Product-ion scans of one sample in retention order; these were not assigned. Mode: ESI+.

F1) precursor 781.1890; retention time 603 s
strong (>30%): 781.1871
medium (5-30%): 357.0667 355.0713 356.0707
weak (<5%): 223.0641 282.0502 359.0277 299.0541 431.0935 371.1011 224.0685 361.0327 137.0542 300.0659 284.8148 778.5366 283.0288

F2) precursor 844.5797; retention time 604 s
strong (>30%): 844.5824
medium (5-30%): 209.0787 783.1805 784.1901 123.0413 181.0847 315.1929
weak (<5%): 781.1963 309.1699 179.0740

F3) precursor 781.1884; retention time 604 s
strong (>30%): 781.1892
medium (5-30%): 357.0650 356.0724 285.0131 355.0718 361.0320
weak (<5%): 301.0569 360.0279 281.0523 149.0472 779.5103 359.0298 266.9983 223.0627 181.0829 284.8167 175.0343 345.1478 73.0469 371.0986 167.0576 255.1180 283.0492 341.0176 323.1493

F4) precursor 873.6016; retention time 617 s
strong (>30%): 873.6026
medium (5-30%): 239.0876 323.1464 159.0845
weak (<5%): 137.0549 123.0487 159.0439 209.0791

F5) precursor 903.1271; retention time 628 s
strong (>30%): 903.1248
medium (5-30%): 193.0860 311.1393 265.1061 901.6260

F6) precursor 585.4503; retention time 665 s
strong (>30%): 585.4492
medium (5-30%): 582.3652 209.0789 237.1099 158.9637 107.9643 583.2648 165.0514 80.9466 123.0419 529.3869 530.3985 295.1480 181.0827 193.0812 583.3058 367.1696 583.3754 125.0215
weak (<5%): 259.1354 223.0927 265.1450 325.1584

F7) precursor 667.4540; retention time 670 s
strong (>30%): 667.4531
medium (5-30%): 311.2924
weak (<5%): 253.1054 123.0421 409.2724 665.4111 107.9687 80.9494 90.9759 293.1350 211.0931 158.9584 267.1180 226.9494 664.3553 275.9483 287.0877 357.2001

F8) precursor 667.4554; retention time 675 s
strong (>30%): 667.4535
medium (5-30%): 158.9642 181.0885
weak (<5%): 175.0360 365.1565 226.9526 191.0701 311.1438 664.4715 271.1084 295.1132 90.9785 123.0430 552.3212

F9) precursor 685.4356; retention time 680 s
strong (>30%): 685.4360

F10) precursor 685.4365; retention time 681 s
strong (>30%): 685.4360

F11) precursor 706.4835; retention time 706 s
strong (>30%): 706.4830
medium (5-30%): 226.9521 158.9639
weak (<5%): 161.0153 123.0388 237.1066 90.9753 181.0857 352.8949 389.9073 175.0367 147.0032 303.0836 294.9425 317.8873 164.9222 703.5480 304.9844 309.1666 216.9229 299.1114 691.0500

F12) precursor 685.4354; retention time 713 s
strong (>30%): 685.4382
medium (5-30%): 226.9536 158.9642 683.4286 216.9234 162.9997
weak (<5%): 123.0450 683.6229 179.0725 287.0850 173.0195 683.3408 209.0730

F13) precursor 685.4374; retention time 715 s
strong (>30%): 685.4364
medium (5-30%): 226.9516 158.9657 216.9249 123.0408 175.0349 175.9559 197.0824 209.0789 132.9894
weak (<5%): 191.0286 683.3932 90.9762 218.9150 683.3067

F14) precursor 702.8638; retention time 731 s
strong (>30%): 226.9529 158.9646
medium (5-30%): 362.9300 90.9763 296.8672 430.9174 227.9504 280.8958
weak (<5%): 294.9326

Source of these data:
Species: Acinonyx jubatus
MS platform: maXis
Material: feces
Method: C18 positive ESI maXis
Health: healthy
Treatment: original diet (Special Beef)
Data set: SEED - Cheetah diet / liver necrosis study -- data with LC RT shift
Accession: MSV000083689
